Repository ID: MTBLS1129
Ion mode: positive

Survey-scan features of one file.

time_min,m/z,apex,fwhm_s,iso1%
2.33,188.462,3.2e4,2,-
2.33,485.359,2.7e4,2,28
2.33,284.071,2.5e4,3,19
2.33,651.223,2.5e4,2,35
2.33,146.342,2.5e4,2,-
2.34,205.097,1.7e5,3,9
2.36,274.131,3.4e4,3,-
2.37,274.127,2.9e4,3,-
2.40,143.998,6.1e4,39,-
2.42,261.147,1.4e5,2,-
2.44,158.097,9.1e4,2,11
2.44,305.158,6.9e4,2,10
2.44,155.155,3.9e5,2,8
2.45,763.218,4.3e4,2,29
2.45,234.112,1.2e5,2,12
2.48,316.131,3.2e4,2,20
2.49,294.132,2.5e5,2,13
2.50,217.134,3.9e4,2,-
2.52,214.918,1.1e6,1,-
2.52,84.959,9.6e5,1,-
2.52,186.923,2.2e5,1,-
2.52,232.928,1.1e5,2,-
2.52,298.043,7.2e4,3,-
2.52,279.094,6.0e4,2,4
2.52,241.979,4.0e4,2,-
2.53,262.073,2.8e4,2,14
2.53,261.077,9.9e4,2,-
2.53,216.083,8.8e4,2,-
2.53,295.132,5.8e4,2,-
2.53,510.584,5.5e4,2,82
2.53,260.238,4.5e4,2,-
2.54,173.108,1.3e5,3,12
2.54,191.154,2.7e4,2,13
2.56,349.184,5.9e4,2,12
2.56,327.201,2.8e4,2,19
2.58,358.200,2.8e4,2,15
2.59,246.170,2.8e4,3,-
2.61,316.212,1.8e5,2,13
2.62,225.124,2.7e4,3,-
2.62,442.590,2.5e4,2,72
2.63,181.097,7.8e4,2,9
2.63,418.905,2.5e4,3,9
2.64,206.118,4.8e4,2,-
2.64,285.203,4.7e4,2,35
2.66,253.118,4.6e4,2,-
2.66,393.208,3.8e4,2,15
2.66,388.254,3.0e4,2,13
2.67,195.112,2.5e4,2,-
2.68,266.140,4.2e4,2,14
2.71,214.090,5.1e4,338,-
2.72,246.132,2.7e4,2,10
2.75,432.279,3.8e4,2,16
2.75,599.389,3.4e4,2,26
2.75,437.235,3.2e4,2,17
2.80,253.118,4.5e5,3,11
2.80,235.109,7.9e4,1,12
2.81,243.136,7.3e4,2,-
2.82,187.124,3.9e4,2,12
2.82,578.307,2.7e4,2,82
2.84,476.305,2.9e4,2,18
2.84,235.181,2.4e5,2,12
2.86,256.132,3.1e4,2,16
2.87,469.750,3.4e4,2,-
2.87,469.501,3.0e4,2,59
2.88,393.203,2.5e4,2,36
2.89,244.027,2.8e4,5,11
3.00,183.187,1.2e5,2,11
3.02,214.918,1.1e6,1,-
3.02,84.959,9.4e5,1,-
3.02,186.923,2.1e5,2,-
3.02,232.928,1.0e5,1,-
3.02,298.043,6.0e4,2,-
3.02,279.094,5.9e4,1,-
3.02,241.978,3.1e4,1,-
3.02,362.887,2.8e4,2,-
3.02,88.951,2.5e4,2,-
3.02,299.084,2.7e4,2,17
3.03,472.769,2.6e4,3,48
3.03,179.064,3.0e4,2,10
3.04,186.112,3.0e4,2,-
3.06,258.215,6.4e4,2,32
3.07,515.419,5.1e4,2,30
3.08,251.023,6.2e4,2,10
3.08,195.112,5.1e4,3,-
3.08,205.018,4.5e4,2,7
3.08,371.079,2.9e4,2,-
3.08,159.012,2.7e4,2,-
3.14,239.085,5.1e4,2,10
3.17,182.192,2.9e6,3,18
3.17,182.436,8.3e4,2,-
3.19,477.306,3.0e4,2,57
3.21,430.243,4.6e4,2,20
3.25,232.169,4.2e4,2,15
3.25,174.128,2.7e4,2,13
3.26,258.133,3.0e4,2,-
3.33,185.115,1.4e5,2,8
3.33,247.086,2.6e4,3,-
3.39,726.916,6.9e4,2,6
3.39,726.666,3.9e4,2,137
3.39,727.418,2.9e4,2,-
3.41,744.672,3.4e4,2,47
3.41,744.929,3.1e4,2,-
3.48,292.118,1.3e5,2,13
3.50,258.133,2.9e4,2,-
3.52,214.918,9.8e5,1,-
3.52,84.959,8.5e5,1,-
3.52,186.923,2.0e5,2,-
3.52,344.877,1.8e5,2,-
3.52,232.929,9.8e4,1,-
3.52,279.094,4.7e4,2,-
3.52,298.042,4.3e4,1,-
3.54,171.151,8.6e5,2,7
3.54,218.212,1.6e5,2,11
3.54,193.131,7.2e4,2,-
3.62,233.080,1.6e5,2,10
3.64,292.118,8.0e4,2,13
3.67,125.987,1.8e5,250,-
3.68,97.991,5.1e4,220,-
3.71,142.976,3.6e4,269,-
4.01,214.918,9.8e5,1,-
4.01,84.959,9.4e5,1,-
4.01,344.877,1.8e5,2,-
4.01,232.929,9.7e4,1,-
4.01,279.094,5.2e4,1,17
4.01,298.044,4.5e4,1,-
4.26,246.244,1.4e5,2,13
4.27,435.167,2.2e5,4,20
4.27,187.127,8.7e5,2,8
4.27,470.136,3.3e4,3,26
4.28,437.167,1.1e5,4,17
4.28,479.144,3.8e4,5,18
4.30,423.235,2.5e4,6,23
4.31,353.230,6.5e4,3,16
4.31,261.110,5.6e4,3,12
4.31,369.194,3.5e4,3,16
4.35,199.182,3.5e5,2,10
4.35,221.163,3.4e4,3,11
4.39,261.110,1.7e5,3,12
4.51,214.918,1.0e6,1,4
4.51,84.959,9.4e5,1,-
4.51,186.923,2.0e5,2,-
4.51,232.928,9.8e4,2,-
4.51,298.042,3.7e4,2,-
4.55,251.091,3.4e4,3,-
4.56,230.116,9.2e4,3,13
4.66,158.154,1.2e5,3,8
4.71,225.195,7.3e4,2,11
4.77,158.027,2.7e4,324,-
4.83,531.259,5.1e4,2,26
4.86,309.132,1.0e5,2,11
4.89,274.273,3.7e5,2,15
4.90,299.183,3.3e4,3,14
4.92,230.246,3.2e4,2,13
4.92,407.240,2.5e4,4,20
4.93,130.966,3.0e4,146,-
4.95,290.270,1.0e5,2,13
5.01,214.918,1.0e6,1,-
5.01,84.959,9.1e5,1,-
5.01,186.923,2.0e5,3,-
5.01,232.928,9.0e4,2,-
5.01,279.095,5.8e4,1,-
5.01,298.042,3.4e4,1,-
5.06,200.237,9.5e4,3,13
5.07,143.996,2.5e4,77,-
5.11,215.158,3.6e5,3,10
5.11,491.232,2.4e5,3,20
5.11,535.205,5.8e4,4,20
5.11,242.285,2.2e5,3,13
5.15,214.252,7.1e4,3,-
5.20,375.213,2.9e4,3,17
5.21,230.246,2.6e4,3,16
5.25,359.219,2.6e4,3,18
5.32,280.263,3.6e4,3,16
5.32,174.129,1.0e5,3,11
5.32,387.323,5.7e4,2,17
5.45,459.248,4.1e5,3,19
5.45,475.221,9.3e4,3,19
5.47,413.337,6.9e4,3,21
5.49,302.305,3.4e4,3,19
5.51,214.918,9.7e5,1,4
5.51,84.959,8.3e5,1,-
5.51,344.877,1.8e5,2,-
5.51,232.928,9.6e4,1,-
5.51,279.096,5.5e4,3,15
5.51,298.043,4.0e4,2,-
5.51,362.887,2.6e4,2,-
5.52,515.261,4.1e4,3,28
5.54,272.200,4.0e4,3,18
5.56,359.219,2.9e4,3,19
5.61,354.284,9.6e4,3,15
5.61,359.239,8.8e4,3,15
5.62,337.105,1.4e5,3,14
5.64,263.201,4.2e4,3,-
5.71,282.281,2.0e5,3,15
5.73,341.209,3.6e4,3,19
5.73,289.143,3.6e5,3,12
5.73,149.060,4.3e4,3,9
5.82,255.193,1.1e5,3,12
5.84,299.218,1.7e5,3,12
5.85,341.209,1.6e5,3,17
